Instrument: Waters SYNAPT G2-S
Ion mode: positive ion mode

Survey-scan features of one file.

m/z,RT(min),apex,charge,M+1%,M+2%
282.279,12.76,3.2e2,-,-,-
411.148,12.76,2.1e2,-,-,-
435.207,12.76,1.9e2,-,-,-
469.363,12.76,1.8e2,-,-,-
325.181,12.79,4.6e2,-,-,-
91.498,12.79,3.9e2,-,-,-
747.587,12.79,3.8e2,-,-,-
451.182,12.79,3.7e2,-,-,-
183.157,12.79,3.4e2,-,-,-
72.930,12.79,3.1e2,-,-,-
752.613,12.79,3.1e2,-,-,-
113.053,12.79,2.0e2,-,-,-
430.398,12.82,2.9e2,-,-,-
234.168,12.82,2.8e2,-,-,-
154.985,12.82,2.6e2,-,-,-
289.215,12.82,2.2e2,-,-,-
309.187,12.82,1.7e2,-,-,-
87.997,12.86,3.9e2,-,-,-
313.276,12.86,3.4e2,-,-,-
610.205,12.86,2.9e2,-,-,-
327.204,12.86,2.8e2,-,-,-
507.207,12.86,2.5e2,-,-,-
577.221,12.86,2.3e2,-,-,-
186.073,12.86,2.0e2,-,-,-
142.129,12.86,1.9e2,-,-,-
114.085,12.91,4.3e2,-,-,-
142.092,12.91,3.9e2,-,-,-
281.101,12.91,3.8e2,-,-,-
105.027,12.91,3.6e2,-,-,-
250.176,12.91,3.1e2,-,-,-
326.221,12.91,3.0e2,-,-,-
521.340,12.91,2.4e2,-,-,-
708.600,12.95,4.4e2,-,-,-
703.530,12.95,4.4e2,-,-,-
305.247,12.95,3.9e2,-,-,-
614.463,12.95,3.9e2,-,-,-
100.503,12.95,3.4e2,-,-,-
283.081,12.95,2.7e2,-,-,-
246.862,12.95,2.6e2,-,-,-
222.132,12.95,2.5e2,-,-,-
149.090,12.95,2.5e2,-,-,-
138.967,12.95,2.4e2,-,-,-
201.109,12.98,2.5e2,-,-,-
78.992,13.01,4.3e2,-,-,-
68.043,13.01,4.1e2,-,-,-
185.078,13.01,3.8e2,-,-,-
213.109,13.01,3.4e2,-,-,-
169.104,13.01,3.3e2,-,-,-
123.049,13.01,2.7e2,-,-,-
717.535,13.01,2.3e2,-,-,-
273.167,13.05,3.6e2,-,-,-
162.073,13.05,3.5e2,-,-,-
206.100,13.05,3.4e2,-,-,-
72.074,13.05,3.4e2,-,-,-
340.361,13.05,3.1e2,-,-,-
243.883,13.05,3.1e2,-,-,-
193.123,13.05,2.9e2,-,-,-
270.148,13.05,2.8e2,-,-,-
207.122,13.05,2.7e2,-,-,-
177.072,13.05,2.4e2,-,-,-
684.608,13.05,2.1e2,-,-,-
281.248,13.05,1.6e2,-,-,-
89.053,13.10,4.5e2,-,-,-
208.157,13.10,4.0e2,-,-,-
597.103,13.10,3.7e2,-,-,-
133.080,13.10,3.3e2,-,-,-
241.882,13.10,3.3e2,-,-,-
117.953,13.10,3.3e2,-,-,-
197.993,13.10,2.9e2,-,-,-
796.650,13.10,2.9e2,-,-,-
359.246,13.10,2.8e2,-,-,-
453.370,13.10,2.7e2,-,-,-
148.069,13.10,2.4e2,-,-,-
199.177,13.10,2.4e2,-,-,-
80.043,13.10,1.6e2,-,-,-
143.975,13.14,3.5e2,-,-,-
176.099,13.14,3.1e2,-,-,-
571.445,13.14,2.6e2,-,-,-
119.054,13.14,2.5e2,-,-,-
222.168,13.14,2.4e2,-,-,-
684.597,13.14,2.4e2,-,-,-
136.069,13.17,3.6e2,-,-,-
123.072,13.17,3.6e2,-,-,-
195.157,13.17,3.4e2,-,-,-
443.229,13.17,2.8e2,-,-,-
191.087,13.17,2.8e2,-,-,-
511.407,13.17,2.8e2,-,-,-
747.574,13.17,2.6e2,-,-,-
84.074,13.17,2.3e2,-,-,-
717.586,13.17,1.8e2,-,-,-
700.586,13.20,4.4e2,-,-,-
523.488,13.20,4.4e2,-,-,-
176.115,13.20,4.1e2,-,-,-
101.958,13.20,3.8e2,-,-,-
664.553,13.20,3.6e2,-,-,-
174.145,13.20,2.6e2,-,-,-
179.102,13.20,2.6e2,-,-,-
373.191,13.20,2.4e2,-,-,-
285.096,13.23,4.3e2,-,-,-
164.097,13.23,4.0e2,-,-,-
